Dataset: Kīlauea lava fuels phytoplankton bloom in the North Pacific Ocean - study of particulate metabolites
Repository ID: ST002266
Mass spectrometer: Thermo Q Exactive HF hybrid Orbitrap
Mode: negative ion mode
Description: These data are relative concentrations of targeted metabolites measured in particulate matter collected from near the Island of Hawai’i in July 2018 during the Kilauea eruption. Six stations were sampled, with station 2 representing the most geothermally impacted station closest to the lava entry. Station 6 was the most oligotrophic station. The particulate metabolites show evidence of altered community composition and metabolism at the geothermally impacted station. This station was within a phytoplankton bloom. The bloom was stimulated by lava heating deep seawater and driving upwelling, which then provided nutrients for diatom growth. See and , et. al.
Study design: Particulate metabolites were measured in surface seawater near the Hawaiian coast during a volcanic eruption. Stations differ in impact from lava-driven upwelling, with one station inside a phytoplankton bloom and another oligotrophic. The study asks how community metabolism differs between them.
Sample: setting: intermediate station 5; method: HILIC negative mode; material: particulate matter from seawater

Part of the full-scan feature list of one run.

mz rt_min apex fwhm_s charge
340.7966 0.22 1.9e5 13 -
338.7958 0.22 1.7e5 9 -
256.0862 0.22 6.7e4 8 -
60.9664 0.24 1.8e5 20 -
334.7981 0.24 1.2e5 16 -
167.8360 0.24 1.1e5 15 -
212.8724 0.24 1.1e5 33 -
283.6293 0.24 1.0e5 122 -
337.0506 0.24 9.0e4 7 -
134.8643 0.24 8.0e4 17 -
61.0167 0.25 2.6e5 9 -
61.0359 0.27 1.8e5 41 -
235.1212 0.27 1.0e5 11 -
60.9474 0.29 1.9e5 22 -
211.2817 0.29 1.1e5 33 -
61.0170 0.30 3.2e5 7 -
238.8701 0.30 2.5e5 66 -
227.8232 0.32 1.6e5 6 -
61.0270 0.33 1.8e5 20 -
91.0210 0.35 2.5e5 30 -
103.0390 0.35 2.3e5 125 -
169.8335 0.35 8.9e4 8 -
206.1630 0.35 8.5e4 12 -
336.7966 0.35 7.1e4 12 -
132.8669 0.37 1.1e5 26 -
60.9800 0.37 9.3e4 7 -
141.0006 0.38 2.4e5 78 -
61.0271 0.38 1.9e5 23 -
61.0078 0.38 1.3e5 49 -
148.1124 0.42 1.3e5 29 -
273.8836 0.42 1.1e5 41 -
192.9110 0.43 2.4e5 47 -
196.9031 0.43 1.7e5 44 -
227.8196 0.43 1.6e5 9 -
227.0576 0.43 7.3e4 11 -
78.9657 0.45 1.0e5 39 -
137.0266 0.45 6.0e4 14 -
337.0505 0.47 7.6e4 6 -
237.8713 0.48 2.4e5 50 -
169.8334 0.48 5.4e4 9 -
109.9410 0.51 1.0e5 82 -
242.8732 0.53 1.6e5 47 -
60.9742 0.53 1.1e5 12 -
101.0233 0.53 5.1e4 4 -
61.0097 0.54 1.1e5 20 -
239.8712 0.56 1.6e5 60 -
227.8158 0.56 1.3e5 10 -
227.8117 0.58 1.3e5 15 -
340.7968 0.58 1.2e5 12 -
107.0352 0.59 2.0e5 6 -
196.9098 0.59 7.7e4 9 -
235.1213 0.61 1.3e5 29 -
60.9670 0.63 1.3e5 6 -
161.9130 0.63 8.1e4 5 -
234.8722 0.64 2.3e5 60 -
236.8706 0.64 1.7e5 60 -
226.1085 0.66 6.4e4 5 -
560.8759 0.67 1.3e5 6 -
473.2835 0.67 1.2e5 38 -
88.0029 0.67 9.5e4 5 -
74.9926 0.69 3.2e5 72 -
96.9837 0.69 9.3e4 37 -
82.9530 0.69 7.6e4 16 -
165.0186 0.69 7.2e4 7 -
249.9704 0.70 2.8e5 97 -
79.9562 0.74 6.3e4 10 -
109.0397 0.75 3.0e5 6 -
99.0189 0.75 1.3e5 10 -
239.1130 0.75 5.7e4 12 -
61.0104 0.78 1.3e5 30 -
60.9735 0.78 1.3e5 55 -
338.9100 0.78 6.9e4 10 -
107.0491 0.78 6.6e4 9 -
84.0079 0.80 1.1e5 31 -
143.9148 0.80 6.7e4 8 -
60.9475 0.81 1.8e5 34 -
60.9667 0.81 1.1e5 10 -
134.9597 0.83 1.1e5 42 -
60.9571 0.85 1.6e5 8 -
227.8053 0.88 1.3e5 18 -
61.0270 0.91 2.1e5 17 -
148.1124 0.91 7.1e4 18 -
105.9348 0.91 7.1e4 8 -
159.8931 0.92 1.1e5 32 -
206.0464 0.92 9.5e4 72 -
196.9100 0.92 5.7e4 6 -
60.9567 0.94 2.2e5 13 -
161.8934 0.94 7.9e4 8 -
60.9669 0.96 1.5e5 31 -
61.0090 1.00 1.1e5 10 -
273.8838 1.00 1.0e5 22 -
208.9343 1.00 9.3e4 41 -
235.9538 1.00 8.2e4 32 -
377.1429 1.03 1.3e5 75 -
156.9958 1.03 9.1e4 13 -
82.9530 1.03 8.3e4 17 -
88.0029 1.05 7.5e4 24 -
61.0359 1.07 1.4e5 31 -
311.1692 1.07 8.2e4 20 -
115.0391 1.07 7.1e4 25 -
102.0550 1.08 1.1e5 42 -
124.9906 1.08 5.4e4 7 -
61.0036 1.10 1.5e5 27 -
60.9787 1.10 1.1e5 16 -
129.0911 1.10 6.7e4 13 -
194.9396 1.11 6.7e4 40 -
60.9760 1.13 1.3e5 22 -
105.9350 1.13 8.8e4 11 -
112.9846 1.13 7.7e4 12 -
265.1483 1.13 6.6e4 10 -
60.8695 1.14 2.8e5 14 -
61.0170 1.18 2.2e5 18 -
60.9676 1.18 1.6e5 4 -
61.0041 1.23 1.2e5 8 -
174.9540 1.23 6.6e4 13 -
96.9764 1.29 3.0e5 73 -
164.0347 1.29 7.3e4 16 -
211.2818 1.29 7.0e4 22 -
60.8695 1.31 3.3e5 9 -
212.8725 1.32 7.7e4 14 -
60.9475 1.34 1.7e5 17 -
256.0863 1.37 9.4e4 69 -
137.0267 1.37 7.1e4 13 -
281.2490 1.38 8.4e4 50 -
61.0269 1.40 1.9e5 19 -
60.9574 1.40 1.5e5 8 -
61.0101 1.40 1.1e5 24 -
117.0183 1.40 9.6e4 12 -
227.7955 1.42 1.4e5 33 -
235.9538 1.42 1.0e5 23 -
156.9957 1.42 8.9e4 8 -
250.1452 1.42 8.9e4 14 -
148.1124 1.42 8.7e4 18 -
346.8723 1.43 6.7e4 11 -
74.9926 1.45 3.2e5 10 -
60.9787 1.45 1.2e5 19 -
562.8752 1.45 6.4e4 14 -
192.0457 1.48 3.4e5 6 -
401.0286 1.48 2.0e5 4 -
79.9562 1.48 7.6e4 30 -
325.1850 1.48 6.8e4 13 -
143.9148 1.48 5.3e4 13 -
66.0087 1.50 3.0e5 6 -
265.1483 1.50 2.6e5 7 -
247.1011 1.50 1.3e5 4 -
311.1693 1.50 1.2e5 11 -
159.8931 1.50 6.3e4 11 -
257.0435 1.51 2.6e5 4 -
89.0232 1.51 9.0e4 36 -
233.1546 1.54 1.6e5 52 -
239.0597 1.54 1.0e5 6 -
165.0401 1.54 8.9e4 8 -
276.9947 1.56 2.7e5 5 -
60.9669 1.56 1.6e5 19 -
134.9597 1.56 1.1e5 34 -
60.9753 1.56 9.0e4 24 -
277.1450 1.58 2.2e5 8 -
363.0189 1.58 1.8e5 6 -
61.0069 1.58 1.1e5 27 -
195.1388 1.58 6.4e4 4 -
227.2015 1.59 3.1e5 9 -
376.2168 1.59 2.0e5 4 -
371.0780 1.59 1.5e5 6 -
359.2234 1.59 1.2e5 7 -
398.8551 1.59 8.7e4 4 -
269.2126 1.61 2.3e5 9 -
309.1713 1.61 2.2e5 7 -
267.1969 1.61 1.5e5 5 -
88.0029 1.61 7.4e4 8 -
338.2392 1.62 1.6e5 6 -
197.1543 1.62 1.3e5 7 -
305.0825 1.62 9.3e4 7 -
229.1443 1.64 2.3e5 4 -
201.1493 1.64 1.3e5 5 -
383.1768 1.64 1.1e5 5 -
311.2235 1.64 9.6e4 10 -
283.1921 1.64 7.8e4 5 -
164.0346 1.64 7.1e4 8 -
230.9971 1.65 2.7e5 5 -
323.2233 1.65 1.7e5 11 -
228.5907 1.65 1.2e5 7 -
249.1499 1.65 1.2e5 6 -
215.1653 1.65 1.2e5 6 -
96.9837 1.65 1.1e5 133 -
224.1654 1.65 9.9e4 4 -
63.9996 1.65 9.4e4 12 -
60.8695 1.67 3.4e5 12 -
214.0812 1.67 2.9e5 14 -
401.0887 1.67 2.9e5 6 -
185.1542 1.67 2.7e5 6 -
333.2078 1.69 1.1e5 9 -
148.1123 1.69 8.7e4 26 -
160.8920 1.69 6.7e4 14 -
61.0359 1.70 1.6e5 25 -
206.1630 1.70 7.3e4 10 -
239.1131 1.70 7.2e4 9 -
366.0357 1.70 5.3e4 11 -
253.1448 1.72 3.5e5 7 -
209.1544 1.72 3.0e5 6 -
213.1495 1.72 1.9e5 9 -
